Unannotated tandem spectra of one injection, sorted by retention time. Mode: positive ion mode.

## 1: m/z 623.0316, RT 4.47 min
pico m/z 331.943, int. 0.10
pico m/z 393.964, int. 0.20
pico m/z 413.970, int. 0.13
pico m/z 415.965, int. 0.12
pico m/z 455.982, int. 0.19
pico m/z 475.989, int. 0.20
pico m/z 477.984, int. 0.37
pico m/z 540.004, int. 0.83
pico m/z 558.015, int. 0.29
pico m/z 623.031, int. 1.00

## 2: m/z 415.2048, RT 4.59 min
pico m/z 91.020, int. 0.04
pico m/z 107.053, int. 0.09
pico m/z 117.039, int. 0.02
pico m/z 119.055, int. 1.00
pico m/z 120.059, int. 0.12
pico m/z 133.036, int. 0.02
pico m/z 135.052, int. 0.15

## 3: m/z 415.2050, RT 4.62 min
pico m/z 91.019, int. 0.03
pico m/z 107.052, int. 0.08
pico m/z 119.055, int. 1.00
pico m/z 120.059, int. 0.11
pico m/z 133.037, int. 0.03
pico m/z 135.053, int. 0.12

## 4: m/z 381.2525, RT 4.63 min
pico m/z 171.039, int. 0.40
pico m/z 172.044, int. 0.03
pico m/z 173.055, int. 0.09
pico m/z 364.239, int. 0.01
pico m/z 379.233, int. 0.01
pico m/z 381.253, int. 1.00

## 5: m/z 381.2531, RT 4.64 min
pico m/z 127.006, int. 0.01
pico m/z 129.025, int. 0.01
pico m/z 171.039, int. 0.42
pico m/z 172.043, int. 0.02
pico m/z 173.055, int. 0.12
pico m/z 319.212, int. 0.01
pico m/z 363.235, int. 0.01
pico m/z 381.253, int. 1.00

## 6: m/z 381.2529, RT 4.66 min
pico m/z 127.007, int. 0.01
pico m/z 171.039, int. 0.41
pico m/z 172.041, int. 0.03
pico m/z 173.055, int. 0.09
pico m/z 275.184, int. 0.01
pico m/z 321.220, int. 0.01
pico m/z 379.237, int. 0.02
pico m/z 381.252, int. 1.00

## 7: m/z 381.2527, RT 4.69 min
pico m/z 129.021, int. 0.04
pico m/z 171.041, int. 0.08
pico m/z 379.237, int. 0.06
pico m/z 381.253, int. 1.00

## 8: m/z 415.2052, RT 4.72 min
pico m/z 91.019, int. 0.03
pico m/z 107.053, int. 0.10
pico m/z 119.055, int. 1.00
pico m/z 120.059, int. 0.10
pico m/z 121.061, int. 0.03
pico m/z 133.035, int. 0.06
pico m/z 135.052, int. 0.18

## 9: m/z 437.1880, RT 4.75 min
pico m/z 210.164, int. 0.05
pico m/z 259.077, int. 0.03
pico m/z 303.107, int. 0.14
pico m/z 304.110, int. 0.02
pico m/z 437.187, int. 1.00

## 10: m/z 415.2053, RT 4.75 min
pico m/z 91.019, int. 0.03
pico m/z 107.053, int. 0.10
pico m/z 119.055, int. 1.00
pico m/z 120.058, int. 0.07
pico m/z 133.038, int. 0.03
pico m/z 135.053, int. 0.17
pico m/z 136.054, int. 0.02
pico m/z 357.135, int. 0.02

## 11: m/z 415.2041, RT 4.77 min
pico m/z 91.019, int. 0.05
pico m/z 107.053, int. 0.16
pico m/z 111.013, int. 0.03
pico m/z 119.055, int. 1.00
pico m/z 120.060, int. 0.05
pico m/z 133.035, int. 0.08
pico m/z 135.053, int. 0.15
pico m/z 136.054, int. 0.04
pico m/z 331.207, int. 0.06
pico m/z 357.138, int. 0.11

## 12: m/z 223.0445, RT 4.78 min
pico m/z 169.010, int. 0.07
pico m/z 190.980, int. 0.68
pico m/z 191.979, int. 0.16
pico m/z 192.977, int. 0.08
pico m/z 196.952, int. 0.08
pico m/z 207.012, int. 0.66
pico m/z 208.013, int. 0.12
pico m/z 208.991, int. 1.00
pico m/z 209.993, int. 0.24
pico m/z 210.992, int. 0.13

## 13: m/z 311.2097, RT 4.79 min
pico m/z 93.036, int. 0.08
pico m/z 95.051, int. 0.08
pico m/z 165.102, int. 0.07
pico m/z 193.105, int. 0.07
pico m/z 207.012, int. 0.09
pico m/z 223.045, int. 0.14
pico m/z 225.025, int. 0.62
pico m/z 275.184, int. 0.08
pico m/z 293.197, int. 1.00
pico m/z 294.203, int. 0.17

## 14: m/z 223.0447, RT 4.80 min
pico m/z 150.998, int. 0.10
pico m/z 169.010, int. 0.13
pico m/z 190.979, int. 0.67
pico m/z 191.980, int. 0.10
pico m/z 192.977, int. 0.06
pico m/z 196.956, int. 0.06
pico m/z 207.012, int. 0.74
pico m/z 208.013, int. 0.10
pico m/z 208.991, int. 1.00
pico m/z 209.993, int. 0.17

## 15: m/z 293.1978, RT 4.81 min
pico m/z 95.016, int. 0.05
pico m/z 121.034, int. 0.06
pico m/z 164.095, int. 0.05
pico m/z 177.103, int. 0.05
pico m/z 237.127, int. 0.04
pico m/z 248.974, int. 0.04
pico m/z 265.001, int. 0.04
pico m/z 266.986, int. 0.11
pico m/z 283.017, int. 0.07
pico m/z 293.199, int. 1.00

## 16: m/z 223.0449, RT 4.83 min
pico m/z 151.000, int. 0.09
pico m/z 169.011, int. 0.14
pico m/z 190.979, int. 0.75
pico m/z 191.981, int. 0.10
pico m/z 196.956, int. 0.08
pico m/z 207.013, int. 0.55
pico m/z 208.011, int. 0.12
pico m/z 208.992, int. 1.00
pico m/z 209.991, int. 0.13
pico m/z 210.987, int. 0.10

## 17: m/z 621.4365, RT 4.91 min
pico m/z 99.047, int. 0.02
pico m/z 193.101, int. 0.02
pico m/z 211.113, int. 0.04
pico m/z 275.186, int. 0.05
pico m/z 293.198, int. 1.00
pico m/z 294.201, int. 0.20
pico m/z 295.204, int. 0.02
pico m/z 540.004, int. 0.04

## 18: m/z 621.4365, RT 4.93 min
pico m/z 99.047, int. 0.02
pico m/z 193.101, int. 0.02
pico m/z 211.113, int. 0.04
pico m/z 275.186, int. 0.05
pico m/z 293.198, int. 1.00
pico m/z 294.202, int. 0.20
pico m/z 295.205, int. 0.02
pico m/z 477.985, int. 0.03
pico m/z 540.004, int. 0.08
pico m/z 558.016, int. 0.03

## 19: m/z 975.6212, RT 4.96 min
pico m/z 333.194, int. 0.04
pico m/z 355.176, int. 1.00
pico m/z 356.179, int. 0.27
pico m/z 357.137, int. 0.18
pico m/z 357.194, int. 0.06
pico m/z 660.388, int. 0.06
pico m/z 681.362, int. 0.05

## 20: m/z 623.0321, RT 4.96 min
pico m/z 393.963, int. 0.17
pico m/z 413.971, int. 0.10
pico m/z 415.965, int. 0.10
pico m/z 455.983, int. 0.15
pico m/z 475.989, int. 0.18
pico m/z 477.985, int. 0.30
pico m/z 540.004, int. 0.79
pico m/z 541.007, int. 0.10
pico m/z 558.015, int. 0.25
pico m/z 623.031, int. 1.00

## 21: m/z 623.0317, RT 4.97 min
pico m/z 393.963, int. 0.18
pico m/z 413.971, int. 0.12
pico m/z 415.967, int. 0.11
pico m/z 455.983, int. 0.15
pico m/z 475.989, int. 0.18
pico m/z 477.986, int. 0.30
pico m/z 540.004, int. 0.84
pico m/z 541.006, int. 0.10
pico m/z 558.015, int. 0.26
pico m/z 623.032, int. 1.00

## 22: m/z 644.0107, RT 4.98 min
pico m/z 331.179, int. 0.12
pico m/z 332.181, int. 0.05
pico m/z 333.193, int. 1.00
pico m/z 334.199, int. 0.11
pico m/z 355.173, int. 0.05
pico m/z 644.017, int. 0.10

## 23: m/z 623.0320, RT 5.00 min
pico m/z 393.964, int. 0.19
pico m/z 413.970, int. 0.12
pico m/z 415.966, int. 0.13
pico m/z 455.983, int. 0.17
pico m/z 475.989, int. 0.18
pico m/z 477.985, int. 0.33
pico m/z 540.004, int. 0.85
pico m/z 541.006, int. 0.10
pico m/z 558.016, int. 0.30
pico m/z 623.032, int. 1.00

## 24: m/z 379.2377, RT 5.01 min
pico m/z 295.137, int. 0.05
pico m/z 379.237, int. 1.00

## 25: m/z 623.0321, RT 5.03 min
pico m/z 393.963, int. 0.25
pico m/z 413.970, int. 0.13
pico m/z 415.965, int. 0.13
pico m/z 455.982, int. 0.19
pico m/z 475.989, int. 0.22
pico m/z 477.985, int. 0.34
pico m/z 540.004, int. 0.91
pico m/z 541.007, int. 0.11
pico m/z 558.015, int. 0.32
pico m/z 623.032, int. 1.00

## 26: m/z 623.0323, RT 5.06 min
pico m/z 331.942, int. 0.11
pico m/z 393.963, int. 0.20
pico m/z 413.970, int. 0.12
pico m/z 415.965, int. 0.12
pico m/z 455.982, int. 0.18
pico m/z 475.991, int. 0.23
pico m/z 477.986, int. 0.35
pico m/z 540.003, int. 0.89
pico m/z 558.015, int. 0.29
pico m/z 623.032, int. 1.00

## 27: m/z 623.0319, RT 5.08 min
pico m/z 393.963, int. 0.21
pico m/z 413.970, int. 0.13
pico m/z 415.966, int. 0.14
pico m/z 455.982, int. 0.16
pico m/z 475.989, int. 0.18
pico m/z 477.985, int. 0.33
pico m/z 540.004, int. 0.88
pico m/z 541.005, int. 0.11
pico m/z 558.014, int. 0.30
pico m/z 623.031, int. 1.00

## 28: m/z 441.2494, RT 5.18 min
pico m/z 141.073, int. 1.00
pico m/z 142.075, int. 0.03
pico m/z 145.070, int. 0.04
pico m/z 167.054, int. 0.04
pico m/z 211.047, int. 0.02
pico m/z 229.061, int. 0.21
pico m/z 241.135, int. 0.29
pico m/z 285.126, int. 0.18
pico m/z 286.137, int. 0.02
pico m/z 341.192, int. 0.14

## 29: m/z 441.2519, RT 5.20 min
pico m/z 141.073, int. 1.00
pico m/z 142.076, int. 0.07
pico m/z 211.048, int. 0.02
pico m/z 229.063, int. 0.21
pico m/z 230.064, int. 0.03
pico m/z 241.135, int. 0.24
pico m/z 285.129, int. 0.13
pico m/z 286.130, int. 0.05
pico m/z 341.195, int. 0.09
pico m/z 385.173, int. 0.03

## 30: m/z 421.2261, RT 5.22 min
pico m/z 102.022, int. 0.13
pico m/z 114.096, int. 0.08
pico m/z 119.088, int. 0.27
pico m/z 146.956, int. 0.38
pico m/z 163.083, int. 0.10
pico m/z 207.076, int. 0.38
pico m/z 221.035, int. 0.43
pico m/z 321.132, int. 0.64
pico m/z 322.138, int. 0.10
pico m/z 421.226, int. 1.00

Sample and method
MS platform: impact HD
This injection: run type: standard; material: EKODE standard
Title: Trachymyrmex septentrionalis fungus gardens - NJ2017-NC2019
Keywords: Trachymyrmex septentrionalis, Fungus garden, Fungus-growing ants
